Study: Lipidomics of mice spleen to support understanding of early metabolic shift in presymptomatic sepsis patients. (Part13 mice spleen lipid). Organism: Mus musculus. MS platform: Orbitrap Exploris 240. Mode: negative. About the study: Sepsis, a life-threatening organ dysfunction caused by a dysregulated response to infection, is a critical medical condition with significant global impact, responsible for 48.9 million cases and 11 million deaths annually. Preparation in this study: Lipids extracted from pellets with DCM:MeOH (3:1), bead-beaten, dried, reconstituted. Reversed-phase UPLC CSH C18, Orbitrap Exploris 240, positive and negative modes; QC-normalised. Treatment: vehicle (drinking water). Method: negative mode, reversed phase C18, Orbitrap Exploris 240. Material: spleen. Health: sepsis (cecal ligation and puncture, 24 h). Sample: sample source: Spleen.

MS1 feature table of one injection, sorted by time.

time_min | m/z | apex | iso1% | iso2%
14.11 | 1151.194 | 1.1e6 | 99 | -
14.11 | 1371.164 | 4.4e5 | - | -
14.11 | 756.591 | 3.2e5 | 48 | -
14.11 | 1270.073 | 2.3e5 | 97 | 57
14.11 | 1400.230 | 2.0e5 | 78 | -
14.11 | 1405.125 | 1.7e5 | 86 | 65
14.11 | 1268.071 | 1.6e5 | 86 | -
14.12 | 1180.201 | 5.6e5 | 66 | 33
14.12 | 692.620 | 4.8e5 | 43 | -
14.12 | 678.604 | 4.4e5 | 51 | -
14.12 | 1186.177 | 4.2e5 | 79 | 70
14.12 | 1185.179 | 3.2e5 | - | -
14.12 | 1204.099 | 2.9e5 | 88 | -
14.12 | 935.111 | 2.8e5 | - | -
14.12 | 1279.297 | 2.1e5 | 56 | -
14.12 | 668.575 | 1.7e5 | 58 | -
14.13 | 1229.205 | 1.2e6 | 100 | 101
14.13 | 1214.127 | 3.7e5 | 105 | 104
14.13 | 1206.098 | 3.5e5 | 76 | 53
14.13 | 936.112 | 3.3e5 | 83 | 47
14.13 | 1225.222 | 2.3e5 | 77 | 65
14.13 | 1140.107 | 1.9e5 | 78 | -
14.13 | 682.591 | 1.9e5 | - | -
14.13 | 1224.229 | 1.5e5 | - | -
14.14 | 1139.241 | 4.7e5 | 94 | 81
14.14 | 1150.141 | 4.6e5 | - | -
14.14 | 1149.147 | 3.7e5 | - | -
14.14 | 1174.203 | 2.2e5 | - | -
14.15 | 832.644 | 4.2e5 | - | -
14.15 | 997.076 | 3.2e5 | - | -
14.15 | 1422.179 | 2.5e5 | - | -
14.15 | 389.077 | 2.3e5 | - | -
14.15 | 1374.172 | 2.0e5 | - | -
14.16 | 1243.238 | 8.2e5 | 81 | 63
14.16 | 1319.257 | 6.6e5 | 110 | 98
14.16 | 1241.234 | 5.0e5 | 118 | -
14.16 | 910.659 | 3.9e5 | 49 | -
14.16 | 995.078 | 3.5e5 | - | -
14.16 | 1286.194 | 2.5e5 | 83 | 59
14.16 | 1284.196 | 2.1e5 | - | -
14.16 | 1343.161 | 2.0e5 | 100 | -
14.16 | 834.642 | 1.8e5 | - | -
14.16 | 1314.199 | 1.7e5 | - | -
14.17 | 888.669 | 2.4e5 | - | -
14.17 | 1283.193 | 1.6e5 | - | -
14.19 | 1402.181 | 1.3e6 | - | -
14.19 | 521.082 | 7.1e5 | 48 | 31
14.19 | 1143.207 | 4.1e5 | 104 | 102
14.19 | 611.132 | 2.5e5 | - | -
14.19 | 1305.214 | 2.3e5 | - | -
14.20 | 1400.183 | 7.2e5 | 118 | -
14.20 | 1145.095 | 6.3e5 | 86 | 86
14.20 | 1018.740 | 2.6e5 | - | -
14.20 | 1192.101 | 2.0e5 | - | -
14.20 | 1191.101 | 1.7e5 | - | -
14.21 | 1353.191 | 1.0e6 | 130 | -
14.21 | 789.144 | 9.2e5 | 56 | 41
14.21 | 1415.150 | 7.1e5 | 70 | 57
14.21 | 203.074 | 5.0e5 | - | -
14.21 | 299.044 | 4.7e5 | - | -
14.21 | 1058.244 | 4.4e5 | - | -
14.21 | 1414.151 | 4.4e5 | - | -
14.21 | 1334.302 | 4.3e5 | 119 | -
14.21 | 1423.238 | 4.0e5 | - | -
14.21 | 1011.129 | 3.4e5 | - | -
14.21 | 1427.120 | 3.3e5 | - | -
14.21 | 1010.131 | 3.1e5 | - | -
14.21 | 671.099 | 2.8e5 | 58 | -
14.21 | 595.101 | 2.7e5 | - | -
14.21 | 1193.098 | 2.7e5 | - | -
14.21 | 1071.168 | 2.5e5 | 81 | -
14.21 | 1103.185 | 2.3e5 | - | -
14.21 | 1436.208 | 2.2e5 | - | -
14.21 | 1315.199 | 1.6e5 | - | -
14.21 | 1443.174 | 1.6e5 | - | -
14.22 | 1026.252 | 1.3e6 | 99 | 49
14.22 | 1403.185 | 1.2e6 | 85 | 60
14.22 | 1025.252 | 1.1e6 | - | -
14.22 | 1265.228 | 1.0e6 | 121 | -
14.22 | 203.087 | 1.0e6 | - | -
14.22 | 1100.269 | 9.6e5 | 84 | 62
14.22 | 298.047 | 8.8e5 | - | -
14.22 | 1347.323 | 8.2e5 | - | -
14.22 | 1099.272 | 7.5e5 | - | -
14.22 | 1321.537 | 7.1e5 | 120 | -
14.22 | 876.145 | 5.8e5 | - | -
14.22 | 747.136 | 4.8e5 | 42 | -
14.22 | 951.234 | 4.6e5 | 87 | 81
14.22 | 678.604 | 4.5e5 | 28 | -
14.22 | 1449.205 | 4.4e5 | 69 | 37
14.22 | 1325.111 | 4.4e5 | - | -
14.22 | 1435.314 | 4.0e5 | 66 | 52
14.22 | 1425.191 | 3.8e5 | 86 | -
14.22 | 1415.218 | 3.7e5 | - | -
14.22 | 1439.178 | 3.5e5 | - | -
14.22 | 446.085 | 3.3e5 | - | -
14.22 | 1419.231 | 3.3e5 | - | -
14.22 | 1475.122 | 3.1e5 | 69 | 58
14.22 | 1039.217 | 3.0e5 | 94 | -
14.22 | 803.197 | 2.9e5 | 52 | -
